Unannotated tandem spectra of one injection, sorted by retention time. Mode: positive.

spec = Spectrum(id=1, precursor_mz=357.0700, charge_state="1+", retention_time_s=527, mz_values=[357.067, 287.007, 268.996, 286.010, 285.010, 316.858, 267.000, 267.999, 326.852, 267.967, 227.925, 341.039, 270.975], intensity_values=[100, 71, 31, 20, 20, 14, 9, 9, 7, 4, 3, 2, 2])

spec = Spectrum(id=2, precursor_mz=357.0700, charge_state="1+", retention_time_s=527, mz_values=[268.855, 286.947, 266.962, 286.245, 270.980, 285.054, 341.112], intensity_values=[100, 44, 14, 12, 11, 4, 4])

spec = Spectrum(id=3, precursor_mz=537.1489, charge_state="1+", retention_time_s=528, mz_values=[520.212, 503.954, 501.192, 519.304, 528.487, 300.090, 269.908, 477.539, 401.105, 282.006, 267.995, 391.202, 451.127, 450.274, 213.200, 309.184, 495.326, 417.193], intensity_values=[100, 61, 44, 33, 31, 25, 25, 21, 19, 16, 15, 13, 12, 12, 11, 10, 10, 10])

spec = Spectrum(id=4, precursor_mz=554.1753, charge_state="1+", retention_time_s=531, mz_values=[371.022, 519.094, 537.317, 536.436, 493.384, 370.339, 486.072, 355.097, 223.198, 315.065, 313.263, 511.358, 469.854, 535.509], intensity_values=[100, 24, 19, 15, 7, 6, 5, 5, 5, 4, 4, 4, 3, 3])

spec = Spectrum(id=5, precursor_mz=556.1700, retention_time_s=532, mz_values=[539.357, 371.188, 373.053, 538.753, 537.475, 521.356, 514.807, 343.365, 547.294, 512.288, 326.938, 334.964, 452.392, 401.726, 257.313, 472.189, 471.212, 266.167], intensity_values=[100, 64, 64, 47, 23, 22, 18, 17, 14, 12, 10, 10, 10, 9, 9, 9, 8, 8])

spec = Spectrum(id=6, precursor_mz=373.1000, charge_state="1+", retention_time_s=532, mz_values=[287.007, 357.067, 268.996, 285.010, 286.011, 266.998, 120.974, 209.898, 151.198, 101.881, 317.277, 226.788], intensity_values=[100, 94, 45, 30, 11, 10, 7, 6, 6, 6, 6, 5])

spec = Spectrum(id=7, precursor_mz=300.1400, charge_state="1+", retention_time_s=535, mz_values=[283.206, 235.123, 240.209, 222.227, 210.126, 258.243, 168.054, 222.929, 170.113, 256.206, 156.029, 259.014, 241.006, 271.130, 212.054, 213.891, 264.947, 169.122], intensity_values=[100, 41, 32, 22, 20, 18, 17, 16, 15, 15, 14, 13, 13, 13, 12, 11, 11, 10])

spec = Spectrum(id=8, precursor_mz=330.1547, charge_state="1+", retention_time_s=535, mz_values=[207.042, 313.237, 186.100, 268.237, 272.152, 269.292, 145.131, 312.254, 258.181, 311.351, 302.782, 207.910, 283.206, 255.063, 194.185, 295.246, 285.290, 187.111], intensity_values=[100, 42, 42, 39, 15, 15, 14, 12, 12, 11, 10, 6, 5, 5, 5, 4, 4, 4])

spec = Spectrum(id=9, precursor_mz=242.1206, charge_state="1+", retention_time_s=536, mz_values=[223.933, 182.078, 183.112, 200.247, 198.988, 201.005, 158.109, 212.038, 207.252, 167.216, 172.166, 145.833, 136.181, 214.972, 83.103, 197.199, 219.024, 169.155], intensity_values=[100, 52, 26, 14, 11, 11, 10, 8, 7, 7, 7, 6, 6, 5, 5, 4, 4, 4])

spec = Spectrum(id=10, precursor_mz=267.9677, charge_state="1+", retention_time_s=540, mz_values=[250.168, 251.068, 209.043, 167.146, 123.163, 208.092, 249.053, 180.089, 240.173, 170.073, 176.221, 154.046, 224.130, 226.288, 116.088, 178.062, 169.125, 225.165], intensity_values=[100, 48, 40, 26, 25, 22, 22, 20, 19, 17, 15, 15, 13, 13, 13, 13, 12, 11])

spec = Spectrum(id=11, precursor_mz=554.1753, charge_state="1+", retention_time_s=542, mz_values=[537.346, 536.061, 494.163, 519.405, 469.068, 313.234, 475.488, 377.226, 495.241, 310.108, 327.292, 371.171, 392.207, 493.302, 518.186, 510.171, 467.696, 496.583], intensity_values=[100, 47, 28, 24, 18, 17, 11, 10, 10, 10, 9, 9, 8, 7, 7, 7, 7, 6])

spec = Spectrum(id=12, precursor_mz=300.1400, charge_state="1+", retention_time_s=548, mz_values=[283.227, 282.168, 272.109, 109.035, 213.201, 240.224, 264.141, 220.003, 226.150, 98.029, 272.870, 241.013, 168.115, 140.101, 143.043, 258.146, 137.080, 209.065], intensity_values=[100, 41, 39, 15, 13, 12, 10, 10, 9, 8, 8, 6, 6, 6, 6, 5, 5, 5])

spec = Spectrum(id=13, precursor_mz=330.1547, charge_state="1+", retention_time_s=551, mz_values=[207.028, 186.051, 268.181, 313.128, 145.079, 312.206, 302.782, 270.013, 269.233, 245.106, 272.095, 123.945, 258.048, 295.153, 311.216, 254.208, 255.129, 169.028], intensity_values=[100, 36, 31, 21, 17, 15, 13, 11, 10, 9, 9, 7, 6, 5, 5, 4, 4, 4])

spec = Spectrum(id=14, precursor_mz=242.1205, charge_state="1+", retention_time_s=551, mz_values=[223.870, 182.073, 196.095, 224.920, 183.076, 200.996, 213.238, 177.174, 113.024, 128.110, 124.016, 200.074, 167.988, 214.177, 126.007, 207.157], intensity_values=[100, 41, 30, 20, 13, 13, 10, 8, 7, 7, 6, 6, 5, 4, 4, 4])

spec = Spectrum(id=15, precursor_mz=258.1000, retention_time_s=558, mz_values=[241.257, 199.043, 189.941, 197.895, 226.109, 213.183, 136.917, 106.025, 199.772, 215.265, 212.136, 230.146, 184.126, 214.156, 216.955, 222.057, 242.102, 154.985], intensity_values=[100, 57, 56, 13, 13, 11, 10, 10, 10, 9, 9, 9, 9, 9, 7, 6, 5, 5])

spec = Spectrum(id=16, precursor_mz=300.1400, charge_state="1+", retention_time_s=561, mz_values=[282.158, 254.250, 283.223, 264.058, 240.073, 168.067, 237.896, 130.132, 257.855, 106.146, 256.178, 258.721, 187.064, 142.878, 159.160, 180.117, 257.117, 227.158], intensity_values=[100, 91, 81, 45, 31, 29, 24, 14, 12, 12, 12, 11, 11, 10, 10, 8, 8, 7])

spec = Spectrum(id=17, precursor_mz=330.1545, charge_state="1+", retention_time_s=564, mz_values=[207.124, 268.321, 186.050, 313.217, 312.297, 272.224, 145.098, 270.194, 302.740, 320.661, 263.266, 258.005, 256.209, 254.197, 295.215, 187.030, 271.138, 197.091], intensity_values=[100, 29, 28, 22, 18, 10, 8, 7, 6, 6, 6, 6, 5, 5, 5, 4, 4, 4])

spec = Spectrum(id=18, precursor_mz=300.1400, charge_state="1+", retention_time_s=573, mz_values=[282.104, 283.233, 128.012, 265.226, 254.219, 240.090, 173.003, 272.198, 180.956, 226.021, 247.165, 167.922, 261.978, 273.191, 245.193, 269.957, 281.214, 133.167], intensity_values=[100, 95, 46, 42, 40, 33, 22, 18, 14, 13, 13, 12, 11, 9, 9, 7, 6, 6])

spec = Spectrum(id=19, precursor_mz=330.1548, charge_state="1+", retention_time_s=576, mz_values=[207.060, 185.967, 312.278, 268.246, 313.139, 269.258, 311.370, 302.806, 258.121, 272.183, 255.211, 256.192, 145.098, 254.024, 294.035, 169.034, 271.117, 163.915], intensity_values=[100, 43, 43, 36, 33, 20, 19, 17, 17, 14, 9, 8, 8, 8, 7, 7, 6, 6])

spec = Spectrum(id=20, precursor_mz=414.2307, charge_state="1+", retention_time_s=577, mz_values=[396.238, 395.278, 397.172, 301.009, 327.017, 357.162, 358.045, 344.978, 354.179, 372.959, 355.231, 341.026, 405.721, 329.137, 302.030, 342.070, 374.051, 379.314], intensity_values=[100, 96, 88, 84, 68, 58, 54, 45, 31, 29, 24, 24, 21, 20, 19, 16, 15, 13])

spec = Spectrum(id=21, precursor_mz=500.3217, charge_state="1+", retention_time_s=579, mz_values=[483.219, 415.061, 482.156, 442.315, 465.314, 492.710, 209.202, 491.589, 339.289, 443.243, 395.211, 474.337, 464.197, 385.924, 447.284, 309.103, 452.091, 423.149], intensity_values=[100, 43, 42, 11, 11, 8, 6, 6, 6, 5, 5, 5, 4, 4, 4, 3, 3, 3])

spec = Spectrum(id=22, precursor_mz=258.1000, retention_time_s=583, mz_values=[240.124, 241.228, 199.056, 223.217, 239.164, 184.113, 190.126, 230.145, 215.002, 197.885, 127.092, 146.865, 182.140, 168.061, 217.093, 216.108, 139.159, 112.086], intensity_values=[100, 73, 46, 39, 33, 31, 29, 22, 15, 12, 11, 11, 10, 10, 9, 8, 7, 6])

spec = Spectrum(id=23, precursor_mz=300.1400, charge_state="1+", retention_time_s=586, mz_values=[283.207, 282.344, 167.135, 168.124, 191.100, 265.189, 242.211, 258.217, 169.142, 239.822, 284.206, 166.177, 176.081, 180.133, 128.946, 90.081, 106.076, 151.991], intensity_values=[100, 90, 45, 24, 17, 17, 16, 16, 14, 14, 12, 12, 11, 10, 10, 9, 8, 7])

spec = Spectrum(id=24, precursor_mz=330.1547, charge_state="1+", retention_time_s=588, mz_values=[207.195, 268.211, 186.014, 312.242, 313.257, 272.040, 258.088, 269.335, 255.204, 302.753, 165.135, 187.014, 311.283, 270.167, 271.068, 144.988, 203.155, 321.017], intensity_values=[100, 37, 31, 22, 13, 11, 10, 8, 7, 7, 6, 6, 6, 6, 5, 5, 5, 4])

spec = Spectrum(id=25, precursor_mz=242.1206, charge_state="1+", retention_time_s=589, mz_values=[224.182, 182.093, 225.204, 200.168, 168.215, 183.088, 201.029, 218.930, 153.178, 165.042, 142.171, 177.150, 194.064, 81.079, 139.023, 171.073, 226.205, 233.029], intensity_values=[100, 73, 56, 23, 22, 15, 12, 11, 10, 8, 7, 7, 7, 6, 6, 6, 6, 6])

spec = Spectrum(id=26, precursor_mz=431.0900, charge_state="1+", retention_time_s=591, mz_values=[343.016, 361.026, 149.045, 342.018, 341.018, 360.029, 359.029, 431.085, 151.042, 147.066, 326.985, 98.984, 150.044, 407.789, 167.056, 225.043, 318.856], intensity_values=[100, 82, 35, 29, 23, 22, 18, 12, 11, 10, 6, 6, 5, 4, 4, 4, 3])

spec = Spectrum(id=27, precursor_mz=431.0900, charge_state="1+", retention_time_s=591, mz_values=[342.929, 341.929, 340.921, 360.856, 415.015, 358.961, 359.917], intensity_values=[100, 23, 19, 17, 14, 4, 4])

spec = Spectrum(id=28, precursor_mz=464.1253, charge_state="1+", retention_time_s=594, mz_values=[445.441, 446.344, 447.110, 239.104, 404.394, 403.478, 405.198, 423.188, 427.337, 378.984, 171.206, 375.464, 401.353, 428.280, 396.141, 429.127, 422.399, 455.659], intensity_values=[100, 81, 80, 30, 25, 23, 22, 21, 20, 17, 14, 14, 13, 13, 12, 11, 10, 10])

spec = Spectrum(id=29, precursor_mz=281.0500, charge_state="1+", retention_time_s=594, mz_values=[263.224, 206.971, 205.925, 235.187, 223.056, 264.220, 245.160, 149.920, 253.065, 262.106, 239.142, 153.068, 221.181, 177.091, 104.913, 148.990, 204.805, 238.122], intensity_values=[100, 56, 28, 23, 17, 14, 14, 13, 12, 10, 10, 9, 9, 9, 8, 8, 7, 7])

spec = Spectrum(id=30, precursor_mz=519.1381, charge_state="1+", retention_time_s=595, mz_values=[503.009, 281.025, 501.304, 500.422, 502.292, 299.045, 414.984, 491.684, 461.248, 477.145, 363.123, 478.252, 430.713, 483.286, 447.314, 473.289, 476.175, 445.236], intensity_values=[100, 65, 32, 15, 14, 13, 12, 6, 6, 6, 5, 5, 4, 4, 4, 4, 4, 4])

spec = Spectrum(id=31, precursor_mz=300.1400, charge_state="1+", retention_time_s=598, mz_values=[282.221, 283.188, 284.160, 99.104, 119.098, 268.174, 250.750, 212.951, 240.290, 259.158, 152.993, 137.078, 245.157, 149.180, 168.147, 106.033, 171.936, 198.991], intensity_values=[100, 98, 74, 33, 22, 14, 13, 11, 10, 10, 10, 9, 7, 7, 6, 6, 5, 5])

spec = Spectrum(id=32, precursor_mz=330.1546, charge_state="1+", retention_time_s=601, mz_values=[207.073, 186.093, 268.256, 313.195, 312.173, 272.228, 145.087, 311.249, 258.097, 320.881, 269.187, 253.098, 302.948, 230.003, 293.719, 169.003, 245.087, 123.981], intensity_values=[100, 42, 25, 19, 18, 13, 6, 6, 6, 5, 5, 5, 5, 4, 4, 3, 3, 3])

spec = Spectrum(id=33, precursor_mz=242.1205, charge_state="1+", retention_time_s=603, mz_values=[224.176, 181.986, 199.968, 225.134, 223.163, 196.128, 141.058, 200.813, 183.093, 125.977, 214.084, 181.113, 213.206, 96.101, 215.129, 138.994, 106.093, 167.086], intensity_values=[100, 48, 25, 22, 18, 17, 15, 12, 12, 11, 10, 9, 8, 7, 6, 6, 6, 6])

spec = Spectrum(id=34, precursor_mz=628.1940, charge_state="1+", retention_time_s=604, mz_values=[355.070, 223.063, 285.009, 281.052, 299.063, 266.999, 341.021, 225.044, 429.088, 359.030, 255.059, 409.739, 316.122, 488.407, 359.888, 172.139, 516.087], intensity_values=[100, 26, 23, 16, 12, 11, 10, 8, 8, 7, 7, 7, 7, 7, 6, 6, 6])

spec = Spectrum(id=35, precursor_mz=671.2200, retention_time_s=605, mz_values=[449.002, 652.516, 573.569, 654.568, 448.253, 307.354, 625.354, 633.365, 519.388, 586.149, 527.469, 535.023, 609.967, 644.420, 453.776, 541.293, 546.888, 473.264], intensity_values=[100, 77, 71, 59, 58, 56, 47, 43, 41, 41, 39, 36, 35, 34, 31, 30, 25, 24])

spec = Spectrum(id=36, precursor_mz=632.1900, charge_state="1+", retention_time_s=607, mz_values=[373.100, 375.082, 357.068, 597.184, 449.157, 374.079, 447.148, 223.089, 359.041, 358.339, 448.038, 225.124, 372.129, 446.180, 371.185, 596.507, 224.084, 356.383], intensity_values=[100, 55, 50, 49, 41, 37, 35, 33, 27, 24, 24, 18, 17, 14, 12, 12, 11, 10])

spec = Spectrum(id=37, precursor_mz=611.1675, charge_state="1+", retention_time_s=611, mz_values=[355.122, 553.184, 356.033, 592.323, 551.223, 569.738, 449.051, 593.366, 584.874, 464.226, 552.074, 526.207, 239.166, 257.054, 195.161, 343.129, 426.272, 267.090], intensity_values=[100, 42, 35, 26, 26, 21, 19, 19, 18, 18, 17, 17, 16, 16, 15, 15, 15, 13])

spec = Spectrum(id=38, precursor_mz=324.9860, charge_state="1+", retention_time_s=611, mz_values=[307.248, 267.277, 277.319, 265.177, 179.098, 185.152, 308.153, 251.946, 195.010, 251.150, 282.343, 209.206, 136.031, 106.931, 207.002, 279.213, 212.044, 97.095], intensity_values=[100, 50, 48, 38, 29, 25, 21, 21, 21, 17, 17, 16, 16, 13, 12, 10, 10, 9])

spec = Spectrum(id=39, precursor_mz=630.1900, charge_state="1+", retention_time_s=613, mz_values=[373.184, 595.171, 447.080, 357.140, 371.067, 225.146, 372.127, 355.056, 223.052, 446.206, 207.110, 209.093, 224.244, 445.199, 613.004, 356.064, 594.012, 211.017], intensity_values=[100, 63, 61, 58, 46, 29, 25, 25, 22, 22, 16, 15, 13, 13, 11, 10, 8, 4])

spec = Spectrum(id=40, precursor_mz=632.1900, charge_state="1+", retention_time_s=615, mz_values=[373.022, 597.191, 375.006, 449.117, 447.108, 373.979, 357.009, 225.157, 372.083, 359.079, 222.879, 371.031, 614.866, 356.053, 299.073, 227.098, 210.084, 315.174], intensity_values=[100, 85, 64, 55, 44, 42, 31, 28, 25, 25, 15, 14, 12, 11, 10, 10, 8, 8])

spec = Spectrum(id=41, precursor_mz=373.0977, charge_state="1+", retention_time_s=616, mz_values=[357.068, 287.007, 268.996, 285.010, 286.009, 266.999, 341.039, 283.048, 268.000, 301.059, 91.057, 338.923], intensity_values=[100, 80, 35, 20, 14, 11, 7, 7, 6, 6, 3, 3])

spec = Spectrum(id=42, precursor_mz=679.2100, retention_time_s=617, mz_values=[661.402, 662.641, 623.399, 660.436, 371.224, 619.284, 423.263, 593.291, 651.978, 621.373, 549.601, 547.186, 617.477, 542.889, 591.576, 383.110, 478.259, 367.366], intensity_values=[100, 48, 24, 13, 12, 11, 10, 10, 8, 8, 8, 7, 7, 7, 7, 7, 6, 6])

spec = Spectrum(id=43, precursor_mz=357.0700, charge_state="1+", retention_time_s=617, mz_values=[357.068, 287.007, 268.996, 316.858, 285.010, 286.010, 326.854, 267.000, 267.999, 267.968, 227.925, 270.977], intensity_values=[100, 85, 34, 26, 23, 21, 15, 10, 9, 8, 6, 3])

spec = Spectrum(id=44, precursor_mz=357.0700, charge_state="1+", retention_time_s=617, mz_values=[268.980, 287.079, 340.975, 267.022, 268.053, 270.942, 286.031, 339.101, 269.821, 283.229, 288.204, 181.001, 313.375, 288.955], intensity_values=[100, 46, 44, 32, 29, 15, 12, 8, 5, 5, 4, 4, 4, 3])

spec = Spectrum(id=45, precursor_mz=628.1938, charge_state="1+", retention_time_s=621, mz_values=[370.992, 355.008, 222.943, 593.093, 445.029, 611.185, 297.017, 206.971, 429.041, 610.432, 225.082, 389.088, 591.874], intensity_values=[100, 67, 48, 44, 44, 10, 9, 7, 5, 5, 4, 4, 4])

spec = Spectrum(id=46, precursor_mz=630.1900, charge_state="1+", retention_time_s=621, mz_values=[373.054, 447.127, 371.052, 357.066, 372.150, 595.174, 223.044, 225.128, 355.096, 224.107, 545.023, 356.037, 445.230, 446.416, 611.004, 594.344, 420.195, 315.959], intensity_values=[100, 100, 93, 64, 44, 42, 34, 33, 28, 26, 22, 17, 13, 12, 12, 11, 9, 9])

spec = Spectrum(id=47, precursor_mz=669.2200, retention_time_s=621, mz_values=[474.541, 651.793, 611.054, 637.947, 652.895, 570.457, 477.832, 661.117, 650.405, 655.297, 385.114, 371.091, 551.552, 490.967, 325.131, 326.195, 587.141, 444.931], intensity_values=[100, 88, 79, 67, 48, 44, 41, 41, 40, 39, 39, 37, 34, 34, 30, 30, 30, 29])

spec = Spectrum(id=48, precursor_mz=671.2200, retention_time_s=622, mz_values=[425.518, 653.455, 493.048, 391.448, 511.918, 625.643, 586.032, 629.058, 655.185, 265.196, 467.224, 652.454, 357.346, 644.533, 303.245, 586.999, 635.667, 583.596], intensity_values=[100, 73, 70, 53, 50, 47, 41, 33, 31, 28, 28, 26, 24, 24, 22, 22, 21, 20])

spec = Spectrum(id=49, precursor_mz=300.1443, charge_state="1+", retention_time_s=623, mz_values=[283.165, 282.188, 264.208, 240.152, 167.960, 242.249, 216.255, 255.000, 128.055, 241.008, 140.078, 247.299, 226.279, 220.152, 199.848, 222.115, 239.217, 67.087], intensity_values=[100, 66, 35, 34, 29, 27, 26, 20, 13, 11, 11, 8, 7, 7, 6, 5, 4, 3])

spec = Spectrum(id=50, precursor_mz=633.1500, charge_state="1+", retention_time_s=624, mz_values=[615.584, 614.799, 503.371, 307.023, 577.319, 575.521, 597.106, 548.044, 571.687, 344.955, 616.416, 605.946, 545.532, 572.922, 544.517, 292.356, 459.437, 171.855], intensity_values=[100, 59, 56, 50, 37, 36, 32, 31, 30, 29, 28, 24, 24, 23, 21, 19, 18, 17])

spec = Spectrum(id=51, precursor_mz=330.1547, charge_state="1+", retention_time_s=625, mz_values=[207.111, 185.916, 268.287, 313.149, 312.281, 269.224, 302.832, 311.235, 258.188, 272.296, 165.043, 254.934, 145.101, 263.090, 123.009, 187.055, 270.131, 197.177], intensity_values=[100, 55, 39, 30, 28, 19, 17, 14, 12, 11, 9, 9, 9, 8, 8, 8, 7, 6])

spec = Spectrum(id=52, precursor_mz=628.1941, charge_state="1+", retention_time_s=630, mz_values=[244.155, 229.924, 227.925, 267.969, 269.965, 610.408, 316.864, 530.548, 133.085, 273.119, 270.791, 277.108, 462.909, 625.917, 288.297, 156.027, 108.110], intensity_values=[100, 88, 77, 76, 65, 59, 58, 48, 48, 47, 46, 43, 43, 42, 41, 40, 38])

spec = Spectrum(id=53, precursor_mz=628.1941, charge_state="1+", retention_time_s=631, mz_values=[371.078, 223.042, 445.132, 355.157, 592.943, 611.419, 610.552, 415.240, 609.732, 326.334, 444.438, 207.051, 385.365, 542.965, 281.307, 570.252, 358.913, 568.247], intensity_values=[100, 37, 34, 31, 30, 20, 19, 17, 12, 9, 7, 7, 7, 6, 6, 6, 6, 5])

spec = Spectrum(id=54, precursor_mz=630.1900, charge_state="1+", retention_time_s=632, mz_values=[373.117, 612.486, 371.108, 357.056, 445.077, 613.432, 595.032, 372.112, 447.155, 224.952, 611.532, 377.290, 569.719, 545.044, 209.012, 572.727, 431.036, 375.378], intensity_values=[100, 64, 60, 52, 39, 34, 34, 30, 28, 25, 24, 23, 23, 23, 23, 22, 20, 20])

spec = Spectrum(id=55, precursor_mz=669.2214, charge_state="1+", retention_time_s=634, mz_values=[651.603, 609.420, 650.418, 611.226, 583.930, 652.672, 483.536, 371.244, 633.612, 487.136, 500.371, 357.103, 513.222, 606.427, 623.475, 237.046, 660.537, 533.006], intensity_values=[100, 65, 64, 46, 46, 40, 40, 37, 31, 28, 28, 26, 25, 25, 24, 21, 20, 20])

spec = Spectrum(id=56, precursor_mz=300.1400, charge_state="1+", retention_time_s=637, mz_values=[282.208, 283.171, 239.898, 264.322, 258.278, 255.275, 196.158, 163.111, 272.143, 223.162, 256.231, 178.129, 284.261, 211.837, 259.055, 252.105, 109.126, 168.116], intensity_values=[100, 72, 44, 28, 27, 26, 18, 12, 12, 9, 9, 9, 8, 7, 6, 5, 5, 4])

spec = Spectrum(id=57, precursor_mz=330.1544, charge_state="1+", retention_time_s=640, mz_values=[207.120, 186.029, 269.312, 268.336, 311.222, 313.118, 145.119, 312.218, 272.187, 258.191, 289.042, 270.295, 295.299, 302.923, 124.129, 183.035, 255.125, 284.307], intensity_values=[100, 41, 21, 19, 19, 16, 16, 16, 11, 9, 8, 8, 7, 5, 5, 5, 4, 4])

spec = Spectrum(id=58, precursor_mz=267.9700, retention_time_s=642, mz_values=[250.180, 249.245, 178.230, 251.077, 123.141, 209.124, 176.152, 168.981, 183.852, 125.153, 166.176, 232.079, 208.249, 128.954, 179.086, 211.109, 95.114, 165.139], intensity_values=[100, 61, 52, 43, 40, 30, 24, 24, 21, 21, 20, 19, 19, 18, 17, 15, 14, 14])

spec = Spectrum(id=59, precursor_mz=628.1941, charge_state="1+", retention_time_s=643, mz_values=[269.966, 102.091, 318.856, 267.969, 244.155, 229.924, 328.854, 133.086, 227.927, 320.853, 184.168, 358.895, 302.192, 582.386, 326.229, 405.789, 375.951, 303.284], intensity_values=[100, 97, 91, 90, 81, 74, 67, 54, 54, 47, 45, 42, 35, 33, 32, 31, 28, 27])

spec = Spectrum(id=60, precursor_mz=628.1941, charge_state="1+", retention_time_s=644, mz_values=[371.102, 610.500, 355.088, 223.114, 611.447, 445.208, 593.223, 415.241, 270.060, 609.830, 267.997, 442.872, 385.250, 341.325, 570.409, 326.314, 568.672, 544.008], intensity_values=[100, 86, 67, 57, 56, 44, 40, 40, 36, 29, 23, 20, 20, 17, 16, 15, 14, 14])

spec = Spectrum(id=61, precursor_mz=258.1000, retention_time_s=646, mz_values=[241.095, 239.991, 199.033, 190.066, 139.102, 217.102, 178.222, 168.974, 185.952, 228.844, 128.124, 232.267, 212.185, 197.163, 215.221, 137.134, 145.187, 153.047], intensity_values=[100, 40, 39, 10, 8, 7, 7, 6, 6, 6, 6, 6, 5, 5, 5, 4, 4, 3])

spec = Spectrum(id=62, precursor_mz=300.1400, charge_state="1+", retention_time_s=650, mz_values=[283.214, 282.190, 281.304, 114.069, 168.010, 241.028, 222.139, 213.136, 265.268, 122.952, 214.865, 197.065, 284.137], intensity_values=[100, 27, 11, 9, 6, 6, 6, 6, 6, 5, 4, 4, 3])

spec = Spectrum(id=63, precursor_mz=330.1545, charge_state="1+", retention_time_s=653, mz_values=[207.140, 186.031, 268.205, 312.263, 313.039, 311.210, 272.070, 145.095, 269.194, 164.965, 122.995, 206.062, 302.804, 270.993, 287.954, 270.154, 258.172, 181.101], intensity_values=[100, 69, 28, 24, 24, 16, 15, 15, 14, 9, 6, 6, 6, 6, 5, 5, 5, 5])

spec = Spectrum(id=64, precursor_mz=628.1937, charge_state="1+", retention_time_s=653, mz_values=[269.966, 244.154, 318.857, 229.923, 102.091, 358.896, 267.967, 133.086, 227.925, 582.380, 328.854, 239.919, 316.858, 610.408, 184.169, 326.231, 302.202, 231.923], intensity_values=[100, 83, 74, 67, 58, 55, 53, 51, 48, 40, 36, 30, 28, 28, 24, 23, 21, 20])

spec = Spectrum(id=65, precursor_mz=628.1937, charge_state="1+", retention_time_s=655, mz_values=[371.074, 610.602, 611.520, 415.312, 570.184, 445.208, 355.110, 609.596, 222.991, 592.512, 593.230, 326.309, 543.061, 269.939, 568.746, 467.292, 496.377, 444.344], intensity_values=[100, 69, 41, 30, 28, 27, 27, 26, 19, 17, 17, 16, 14, 12, 12, 11, 10, 10])

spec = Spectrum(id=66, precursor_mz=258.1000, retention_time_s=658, mz_values=[241.050, 240.034, 199.164, 198.132, 223.120, 212.974, 122.023, 100.104, 189.972, 197.213, 230.115, 189.056, 222.249, 216.129, 217.894, 152.089, 158.052, 170.097], intensity_values=[100, 98, 57, 23, 15, 14, 13, 11, 11, 11, 10, 10, 9, 8, 7, 7, 6, 6])

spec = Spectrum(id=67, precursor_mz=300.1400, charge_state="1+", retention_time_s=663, mz_values=[283.161, 282.154, 212.216, 195.100, 239.983, 268.912, 142.862, 227.203, 169.025, 258.163, 241.206, 152.047, 264.013, 106.094, 254.159, 193.150, 123.103, 176.106], intensity_values=[100, 38, 28, 27, 19, 16, 14, 14, 14, 12, 11, 11, 11, 10, 10, 9, 8, 8])

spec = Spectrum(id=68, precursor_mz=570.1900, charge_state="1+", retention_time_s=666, mz_values=[521.034, 373.082, 553.300, 371.125, 372.099, 520.171, 552.419, 505.058, 357.066], intensity_values=[100, 29, 22, 20, 11, 9, 5, 4, 3])

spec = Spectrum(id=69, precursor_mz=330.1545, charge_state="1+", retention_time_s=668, mz_values=[207.029, 268.242, 186.023, 313.191, 312.206, 145.136, 272.188, 311.383, 269.282, 270.095, 289.102, 123.101, 196.851, 258.043, 252.949, 284.057, 320.945, 255.179], intensity_values=[100, 40, 40, 25, 18, 14, 13, 8, 8, 7, 6, 6, 5, 5, 5, 5, 4, 4])

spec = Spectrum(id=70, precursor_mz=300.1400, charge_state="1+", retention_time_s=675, mz_values=[282.253, 283.217, 237.292, 168.090, 137.091, 254.262, 256.018, 270.157, 252.998, 145.184, 259.194, 125.019, 95.102, 212.956, 265.195, 251.257, 232.113, 90.083], intensity_values=[100, 80, 41, 34, 22, 18, 14, 13, 11, 11, 11, 10, 9, 9, 9, 9, 9, 8])

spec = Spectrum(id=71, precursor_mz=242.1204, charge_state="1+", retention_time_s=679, mz_values=[224.074, 182.014, 225.130, 199.079, 207.259, 200.801, 168.901, 204.998, 177.093, 189.040, 122.972, 183.027, 196.010, 164.017, 170.082, 199.989, 143.916, 213.009], intensity_values=[100, 90, 29, 13, 13, 12, 10, 8, 8, 6, 6, 6, 5, 5, 5, 4, 4, 4])

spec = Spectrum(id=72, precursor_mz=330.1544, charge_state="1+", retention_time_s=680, mz_values=[207.084, 186.059, 268.231, 312.210, 145.071, 269.233, 313.240, 272.133, 311.244, 302.848, 253.799, 206.259, 255.228, 295.189, 270.211, 213.218, 258.249, 183.129], intensity_values=[100, 35, 25, 23, 21, 21, 20, 17, 13, 11, 9, 7, 7, 6, 6, 6, 5, 5])

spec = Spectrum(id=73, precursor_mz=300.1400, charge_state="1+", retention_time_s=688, mz_values=[283.256, 282.227, 157.090, 264.325, 124.978, 242.065, 145.034, 168.041, 258.870, 223.258, 261.773, 203.095, 179.208, 172.942, 228.108, 254.113, 230.087, 130.071], intensity_values=[100, 47, 33, 23, 20, 19, 16, 12, 12, 12, 12, 11, 9, 9, 8, 8, 8, 7])

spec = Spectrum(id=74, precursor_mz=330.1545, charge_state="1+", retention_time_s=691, mz_values=[207.169, 268.309, 313.217, 185.968, 312.245, 272.259, 269.191, 145.136, 256.170, 258.283, 271.040, 267.308, 227.278, 295.096, 188.058, 254.269, 303.059, 259.004], intensity_values=[100, 41, 32, 22, 18, 12, 10, 10, 9, 7, 6, 6, 6, 6, 5, 4, 4, 4])

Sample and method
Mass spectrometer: LTQ Velos ETD
Run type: blank
Method: LC-MS/MS lipidomics positive mode
Dataset: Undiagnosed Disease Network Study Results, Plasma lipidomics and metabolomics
